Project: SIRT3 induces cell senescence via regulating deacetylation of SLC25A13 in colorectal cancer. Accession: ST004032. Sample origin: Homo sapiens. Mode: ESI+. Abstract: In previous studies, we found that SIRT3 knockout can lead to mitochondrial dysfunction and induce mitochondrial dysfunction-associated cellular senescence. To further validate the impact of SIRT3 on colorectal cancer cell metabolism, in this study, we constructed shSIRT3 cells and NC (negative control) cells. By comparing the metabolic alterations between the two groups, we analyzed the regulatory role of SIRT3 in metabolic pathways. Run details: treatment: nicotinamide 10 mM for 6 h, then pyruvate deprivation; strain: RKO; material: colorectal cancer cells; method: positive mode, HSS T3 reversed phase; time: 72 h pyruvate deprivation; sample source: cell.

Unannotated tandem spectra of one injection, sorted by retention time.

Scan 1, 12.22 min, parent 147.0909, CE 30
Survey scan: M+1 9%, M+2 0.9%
[
79.0546,10
147.0911,1000
]

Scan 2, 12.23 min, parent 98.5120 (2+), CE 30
[
53.0390,107
55.0549,128
55.7574,86
56.5460,99
70.0655,196
70.5999,119
71.0810,84
79.0546,169
81.0701,1000
91.9240,89
100.0754,349
135.0651,85
171.7114,95
188.6513,85
]

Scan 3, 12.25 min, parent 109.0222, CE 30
[
72.9376,16
77.9990,81
86.0066,89
87.0043,1000
90.9479,11
95.0119,14
96.0094,180
98.0138,12
]

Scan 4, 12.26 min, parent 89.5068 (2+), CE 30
[
61.0288,86
62.0230,46
66.5173,42
72.0450,396
72.0812,1000
76.9693,42
87.0043,334
96.8379,195
96.8447,218
98.5121,151
113.9636,241
131.9738,97
147.9219,42
166.6358,43
]

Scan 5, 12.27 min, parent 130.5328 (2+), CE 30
[
57.0705,91
69.8112,29
74.0970,81
82.0526,51
84.0447,1000
84.0811,235
85.0478,80
86.0966,78
88.0041,40
97.0096,24
99.5123,47
107.5170,25
132.1018,88
139.3326,17
]

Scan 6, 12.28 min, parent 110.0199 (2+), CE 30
[
77.9991,83
86.5059,27
87.0043,1000
87.5059,50
88.0044,42
89.5070,21
96.0094,177
96.8415,39
97.0094,45
98.5121,225
110.0198,32
113.9635,249
131.9738,127
154.9900,21
]

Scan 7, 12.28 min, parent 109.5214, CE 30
[
72.9376,17
77.9991,95
86.0066,40
87.0043,1000
96.0094,154
99.0140,12
]

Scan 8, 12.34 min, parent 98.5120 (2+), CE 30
[
50.8774,99
55.0549,188
58.3627,109
67.2957,109
70.0654,157
79.0544,170
81.0700,1000
100.0757,228
110.0399,122
116.1738,142
145.9287,112
156.6329,124
185.8468,108
]

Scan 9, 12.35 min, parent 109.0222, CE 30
[
69.0291,14
72.9376,14
77.9991,99
86.0066,86
87.0043,1000
94.0120,14
95.0118,20
96.0094,157
]

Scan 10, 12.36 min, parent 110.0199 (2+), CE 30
[
72.9375,17
77.9991,86
86.5057,23
87.0043,1000
87.5060,59
88.0045,52
89.5068,31
96.0094,190
97.0097,37
98.5121,229
110.0199,28
113.9635,259
131.9738,151
154.9899,18
]

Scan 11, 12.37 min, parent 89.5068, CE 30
[
72.0448,514
72.0812,1000
87.0042,301
]

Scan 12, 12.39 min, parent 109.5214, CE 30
[
72.9377,12
77.9990,84
86.0067,45
87.0043,1000
96.0094,168
99.0138,12
]

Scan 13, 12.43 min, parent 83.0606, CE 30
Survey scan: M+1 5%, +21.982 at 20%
[
53.0028,74
56.0502,197
62.0665,18
69.9384,27
83.0606,1000
]

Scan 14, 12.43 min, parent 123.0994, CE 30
[
80.0498,24
83.0607,236
123.0996,1000
]

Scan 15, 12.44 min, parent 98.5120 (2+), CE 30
[
53.2599,102
53.3729,91
53.4587,78
54.2070,99
55.0547,194
57.0450,132
64.1590,84
70.0655,509
70.5978,113
79.0545,168
81.0702,1000
100.0754,539
155.2522,110
]

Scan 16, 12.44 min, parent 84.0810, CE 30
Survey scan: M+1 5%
[
53.0029,108
56.0501,1000
84.0810,772
]

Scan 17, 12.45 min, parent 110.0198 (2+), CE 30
[
69.2438,14
77.9990,102
86.5058,19
87.0042,1000
87.5056,43
88.0043,43
89.5068,31
96.0094,192
97.0097,29
98.5120,218
110.0197,24
113.9635,258
131.9737,138
154.9897,30
]

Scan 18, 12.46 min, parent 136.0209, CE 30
[
67.0547,32
109.0104,27
121.0883,141
136.0211,1000
]

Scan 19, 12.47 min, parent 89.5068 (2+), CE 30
[
51.5354,46
61.0290,53
61.6601,42
69.8099,104
70.0653,43
72.0448,465
72.0812,1000
83.0735,39
87.0042,210
96.8414,53
113.9637,86
116.9005,42
130.6276,39
137.1384,40
]

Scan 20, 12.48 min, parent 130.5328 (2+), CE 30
[
57.0705,299
74.0968,411
82.0527,59
84.0446,1000
84.0810,376
85.0479,55
86.0968,167
90.0551,44
96.8402,236
99.5121,50
107.5171,130
128.9512,35
132.1011,206
225.9546,34
]

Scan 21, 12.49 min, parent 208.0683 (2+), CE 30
[
57.0705,1000
113.9635,210
115.9636,125
117.9595,305
135.9695,184
140.4983,262
149.5035,138
152.0058,296
152.0302,143
185.9962,125
194.9728,153
217.9883,281
251.0345,261
274.0509,796
]

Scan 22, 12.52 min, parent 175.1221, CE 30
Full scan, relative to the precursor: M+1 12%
[
146.0831,33
175.1222,1000
]

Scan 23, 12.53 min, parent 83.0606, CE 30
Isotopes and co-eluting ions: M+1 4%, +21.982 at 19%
[
53.0028,13
56.0501,151
66.0343,12
69.9384,25
83.0607,1000
]

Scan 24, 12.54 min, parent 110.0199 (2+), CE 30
[
66.4912,26
77.9990,94
87.0043,1000
87.5060,48
88.0043,32
89.5068,26
96.0094,184
97.0095,32
98.5121,233
99.0136,16
110.0201,24
113.9635,262
131.9738,126
154.9894,26
]

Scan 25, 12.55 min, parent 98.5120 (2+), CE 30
[
53.0392,102
55.0547,123
58.0292,126
67.7638,933
67.7678,304
70.0655,403
79.0544,168
81.0702,999
96.8378,187
96.8442,337
100.0758,1000
122.1733,102
155.7257,125
192.2351,93
]

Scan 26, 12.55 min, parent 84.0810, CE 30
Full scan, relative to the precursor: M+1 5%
[
53.0028,71
56.0500,729
84.0811,1000
]

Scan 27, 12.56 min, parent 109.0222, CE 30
[
72.9376,12
77.9990,96
86.0066,100
87.0043,1000
96.0094,171
]

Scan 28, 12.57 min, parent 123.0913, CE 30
[
69.9711,17
80.0498,64
83.0607,196
123.0913,1000
]

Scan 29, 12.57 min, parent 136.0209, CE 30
[
67.0547,41
121.0883,162
136.0211,1000
]

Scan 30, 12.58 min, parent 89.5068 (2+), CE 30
[
50.7079,24
61.0289,31
68.6688,24
69.8085,57
70.0656,35
70.3594,21
72.0449,436
72.0812,1000
73.0653,33
82.5075,20
87.0042,53
157.3734,23
]

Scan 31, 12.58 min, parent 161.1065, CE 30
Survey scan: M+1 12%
[
146.0833,23
161.1067,1000
]

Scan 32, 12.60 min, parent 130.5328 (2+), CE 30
[
57.0705,375
67.6698,293
74.0969,382
82.0528,85
84.0447,1000
84.0811,345
85.0480,90
86.0968,174
88.0046,42
88.1123,44
96.8388,80
107.5172,168
119.0251,87
132.1016,238
]

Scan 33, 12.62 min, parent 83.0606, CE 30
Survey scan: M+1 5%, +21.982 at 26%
[
53.0030,9
56.0501,149
68.0207,121
83.0607,1000
]

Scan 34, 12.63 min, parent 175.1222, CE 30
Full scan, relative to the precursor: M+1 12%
[
146.0833,32
175.1222,1000
]

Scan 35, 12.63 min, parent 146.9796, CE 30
[
79.0545,1000
132.0674,987
]

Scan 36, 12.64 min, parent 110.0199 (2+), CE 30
[
66.4912,19
77.9990,77
87.0043,1000
87.5058,60
88.0043,46
89.5068,23
96.0094,159
97.0097,42
98.5121,265
99.0133,17
110.0198,33
113.9635,240
131.9738,150
154.9896,24
]

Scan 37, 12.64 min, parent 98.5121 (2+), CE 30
[
55.9974,93
57.0452,196
58.0293,125
65.6122,92
70.0655,486
71.0605,104
72.0447,106
79.0543,163
81.0701,864
82.0289,115
96.8425,927
100.0758,1000
155.9138,105
156.8277,98
]

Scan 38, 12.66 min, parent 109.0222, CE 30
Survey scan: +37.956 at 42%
[
68.9937,15
72.9376,16
77.9991,94
86.0066,94
87.0043,1000
95.0118,12
96.0095,180
]

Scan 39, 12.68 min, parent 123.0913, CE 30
[
82.0652,21
83.0607,224
115.0328,20
123.0913,1000
]

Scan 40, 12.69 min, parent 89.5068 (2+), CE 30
[
55.0550,39
61.7783,41
70.0656,62
71.0687,50
72.0448,601
72.0812,1000
87.0042,302
96.0099,62
96.8432,379
108.9579,39
113.9633,260
130.1267,40
131.9736,205
136.0531,43
]

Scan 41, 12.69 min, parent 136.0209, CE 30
[
67.0549,39
109.0106,30
121.0882,182
136.0210,1000
]

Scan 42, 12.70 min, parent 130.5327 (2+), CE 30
[
57.0705,395
74.0968,392
82.0530,221
84.0447,1000
84.0811,405
85.0478,67
86.0965,148
88.1119,46
96.8429,278
97.0095,49
107.5171,395
119.0247,56
128.9503,66
132.1012,258
]

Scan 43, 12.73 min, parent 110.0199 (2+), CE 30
[
72.9375,18
77.9990,83
87.0043,1000
87.5057,52
88.0046,36
89.5071,22
96.0094,181
97.0096,37
98.5121,224
99.0135,18
110.0200,24
113.9635,230
131.9738,137
154.9892,22
]

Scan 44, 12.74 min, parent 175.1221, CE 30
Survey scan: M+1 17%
[
146.0831,33
175.1223,1000
]

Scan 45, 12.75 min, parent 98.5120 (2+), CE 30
[
52.2160,100
53.5378,103
55.3595,127
59.9065,112
62.8021,158
65.0346,116
69.6723,116
69.7864,255
70.0655,167
81.0703,1000
100.0758,927
148.9716,121
167.6103,124
178.0145,137
]

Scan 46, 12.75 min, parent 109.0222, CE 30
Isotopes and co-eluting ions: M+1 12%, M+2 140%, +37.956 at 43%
[
68.9939,10
72.9375,18
77.9990,88
86.0066,89
87.0043,1000
90.9478,11
94.0119,12
95.0117,11
96.0094,170
]

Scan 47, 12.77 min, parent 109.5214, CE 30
[
68.9940,12
72.9377,11
77.9991,83
86.0066,55
87.0043,1000
90.9480,10
94.0120,12
96.0094,196
99.0135,18
]

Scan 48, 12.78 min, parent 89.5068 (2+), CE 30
[
50.2993,30
70.0656,34
72.0449,411
72.0812,1000
87.0041,209
91.0547,39
96.8414,377
97.6727,34
113.9632,176
128.2462,41
131.9739,66
]

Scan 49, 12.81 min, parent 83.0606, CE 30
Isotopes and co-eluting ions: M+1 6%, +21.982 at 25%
[
53.0028,16
55.0548,10
56.0501,159
66.0345,10
68.0192,92
68.0466,7
76.0644,9
83.0607,1000
]

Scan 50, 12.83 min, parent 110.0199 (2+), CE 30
[
66.4914,15
72.9377,15
77.9990,78
87.0043,1000
87.5059,47
88.0044,33
89.5070,28
96.0094,147
97.0096,30
98.5121,198
110.0199,25
113.9635,237
131.9738,130
154.9895,24
]

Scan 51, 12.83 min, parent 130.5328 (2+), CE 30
[
57.0705,525
69.7466,73
74.0968,452
82.0527,148
84.0447,1000
84.0809,326
85.0480,41
86.0965,197
96.8417,34
97.0100,31
99.5119,36
107.5173,322
119.0251,43
132.1014,277
]

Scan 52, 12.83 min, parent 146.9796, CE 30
[
79.0546,1000
106.0652,666
132.0676,960
]

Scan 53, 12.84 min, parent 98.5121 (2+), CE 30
[
57.0452,278
58.0293,198
59.5100,193
69.7859,419
70.0655,438
79.0546,316
81.0701,1000
100.0757,986
]

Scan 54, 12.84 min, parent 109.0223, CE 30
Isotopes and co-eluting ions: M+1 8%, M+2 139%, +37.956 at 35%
[
72.9375,22
77.9991,88
86.0066,98
87.0043,1000
90.9480,14
95.0119,16
96.0094,162
]

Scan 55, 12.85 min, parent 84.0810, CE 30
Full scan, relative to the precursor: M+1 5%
[
51.0683,52
53.0027,211
56.0501,1000
69.0578,85
84.0811,768
]

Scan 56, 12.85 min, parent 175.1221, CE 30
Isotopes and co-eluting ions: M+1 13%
[
146.0831,30
175.1223,1000
]

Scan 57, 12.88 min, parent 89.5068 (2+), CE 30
[
61.0290,61
70.0656,39
72.0448,500
72.0813,1000
72.9373,54
86.4071,39
87.0042,278
96.0087,41
96.8381,213
96.8448,186
98.5119,57
113.9634,402
116.5324,51
131.9741,89
]

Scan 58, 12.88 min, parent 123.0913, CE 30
[
80.0497,23
83.0606,262
119.9651,18
123.0913,1000
]

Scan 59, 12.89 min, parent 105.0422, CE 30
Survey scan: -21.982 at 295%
[
65.0392,16
79.0544,30
91.0544,1000
105.0446,31
]

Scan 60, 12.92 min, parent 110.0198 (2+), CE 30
[
72.9375,16
77.9991,83
87.0043,1000
87.5060,54
88.0044,40
89.5069,34
96.0094,180
97.0096,32
98.5121,219
99.0135,20
110.0200,22
113.9635,237
131.9737,145
154.9894,33
]

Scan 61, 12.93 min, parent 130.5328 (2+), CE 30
[
57.0705,564
69.2441,104
74.0968,533
82.0528,235
84.0446,1000
84.0811,425
85.0479,142
86.0967,185
88.1123,100
107.5173,314
119.0249,153
128.9503,50
132.0766,48
132.1014,300
]

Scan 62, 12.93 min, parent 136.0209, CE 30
[
67.0548,41
121.0882,157
122.0839,28
136.0210,1000
]

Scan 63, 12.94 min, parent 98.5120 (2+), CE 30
[
57.0453,372
69.7847,452
70.0653,448
81.0700,926
100.0758,1000
105.2308,207
119.0567,172
136.1848,187
]

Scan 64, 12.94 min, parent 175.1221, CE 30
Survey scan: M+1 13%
[
146.0831,34
175.1222,1000
]

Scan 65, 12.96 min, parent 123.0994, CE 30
[
83.0607,263
123.0996,1000
]

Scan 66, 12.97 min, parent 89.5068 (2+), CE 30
[
52.5564,32
54.2628,35
61.0005,36
63.9345,29
72.0449,407
72.0812,1000
74.2604,34
81.9482,34
87.0042,214
96.8413,345
113.4352,29
113.9634,262
131.9739,143
154.9895,36
]

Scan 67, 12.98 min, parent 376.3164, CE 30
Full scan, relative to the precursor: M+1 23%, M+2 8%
[
89.0598,7
120.0805,15
166.0860,12
195.1221,7
376.3167,1000
]

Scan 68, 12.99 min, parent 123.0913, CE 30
[
82.0653,37
83.0607,228
88.0144,20
123.0913,1000
]

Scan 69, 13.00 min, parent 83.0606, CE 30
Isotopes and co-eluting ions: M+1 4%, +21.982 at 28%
[
53.0028,13
56.0501,224
83.0607,1000
]

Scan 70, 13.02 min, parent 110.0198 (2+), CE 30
[
66.4914,17
68.9940,19
77.9991,85
87.0043,1000
87.5057,51
88.0044,39
89.5068,27
96.0094,177
97.0097,31
98.5120,197
110.0200,19
113.9635,234
131.9738,128
154.9897,23
]

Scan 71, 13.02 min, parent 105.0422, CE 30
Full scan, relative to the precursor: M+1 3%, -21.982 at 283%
[
60.0448,29
61.0848,33
65.0388,27
69.9678,25
79.0544,27
91.0544,1000
103.0540,21
105.0447,78
]

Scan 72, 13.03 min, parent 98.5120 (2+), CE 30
[
57.0452,229
67.2132,120
70.0654,191
70.5990,134
72.0447,195
72.8428,145
79.0547,139
81.0450,124
81.0702,1000
100.0756,990
115.6907,122
142.5229,119
180.4285,138
187.9922,124
]

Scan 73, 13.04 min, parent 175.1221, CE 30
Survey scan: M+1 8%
[
146.0830,34
175.1223,1000
]

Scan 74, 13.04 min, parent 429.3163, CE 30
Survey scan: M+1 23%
[
67.7305,16
429.3167,1000
]

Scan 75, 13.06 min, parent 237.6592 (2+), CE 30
[
55.0549,402
57.0705,458
69.0704,979
83.0858,809
88.0218,304
90.9479,458
97.1013,417
108.9582,1000
119.9934,298
196.6334,271
205.6386,948
206.1403,262
217.1468,644
338.3400,474
]

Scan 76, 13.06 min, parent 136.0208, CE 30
[
67.0547,53
107.0730,42
121.0883,173
136.0210,1000
]

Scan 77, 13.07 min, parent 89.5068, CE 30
[
51.9214,33
56.9143,34
70.0654,49
72.0448,530
72.0812,1000
73.0653,32
87.0041,143
]

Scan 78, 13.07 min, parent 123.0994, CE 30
[
68.1002,290
83.0606,180
123.0996,1000
]

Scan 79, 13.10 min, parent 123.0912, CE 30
[
56.0084,26
83.0605,229
123.0913,1000
]

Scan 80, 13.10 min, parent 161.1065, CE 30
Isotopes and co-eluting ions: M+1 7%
[
146.0832,23
161.1066,1000
]

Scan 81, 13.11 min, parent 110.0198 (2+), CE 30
[
66.4913,15
77.9990,80
87.0043,1000
87.5058,44
88.0042,33
89.5069,23
96.0094,180
97.0098,27
98.5121,209
99.0137,21
110.0201,21
113.9635,241
131.9737,138
154.9894,23
]

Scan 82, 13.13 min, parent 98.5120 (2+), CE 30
[
56.9426,161
57.0453,424
63.6233,125
69.5513,300
70.0655,267
70.1112,125
72.0447,194
81.0700,832
96.8420,208
100.0757,1000
118.7251,144
192.0456,118
]

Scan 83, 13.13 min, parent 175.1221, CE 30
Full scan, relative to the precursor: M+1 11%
[
146.0832,28
175.1222,1000
]

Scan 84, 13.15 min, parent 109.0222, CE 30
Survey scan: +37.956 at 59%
[
69.0508,13
72.9376,18
77.9991,87
86.0066,93
87.0043,1000
94.0118,11
95.0117,15
96.0094,172
]

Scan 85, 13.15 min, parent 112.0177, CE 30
[
70.0292,49
79.9971,65
82.0528,105
85.0398,162
88.0043,99
89.0021,866
90.0009,78
95.0856,48
97.0095,103
98.0073,1000
99.0061,99
100.0116,71
107.0124,121
112.0176,146
]

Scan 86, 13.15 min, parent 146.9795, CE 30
[
79.0547,1000
106.0650,675
123.9638,695
132.0679,643
]

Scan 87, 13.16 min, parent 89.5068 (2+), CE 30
[
52.8676,21
55.0549,43
68.3250,157
70.0655,42
72.0448,406
72.0812,1000
73.0652,40
87.0042,102
96.8391,39
96.8442,21
104.0102,21
113.9636,208
131.9740,111
148.0059,19
]

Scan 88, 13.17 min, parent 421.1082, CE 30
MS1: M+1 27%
[
89.0597,10
110.0598,9
133.0854,7
157.0464,20
305.0613,7
349.0978,11
375.1091,7
376.2521,17
421.1089,1000
]

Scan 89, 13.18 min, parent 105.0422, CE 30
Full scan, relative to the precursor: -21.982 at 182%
[
60.0449,21
60.0814,22
61.0847,21
64.9280,21
70.0657,33
73.9096,19
79.0546,24
80.9306,19
88.0758,34
91.0544,1000
95.0492,22
103.0544,21
]

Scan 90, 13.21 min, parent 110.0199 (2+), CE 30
[
66.4914,15
72.9377,17
77.9990,90
87.0043,1000
87.5058,52
88.0046,25
89.5067,35
96.0094,178
97.0096,31
98.5122,220
110.0201,41
113.9635,238
131.9738,159
154.9897,27
]

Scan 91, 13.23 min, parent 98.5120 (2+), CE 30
[
55.0547,122
57.0453,212
58.0657,120
67.7753,117
68.2405,791
70.0655,482
72.0447,187
75.2332,138
79.0547,144
81.0704,904
96.8403,413
100.0757,1000
112.3982,127
131.8649,129
]
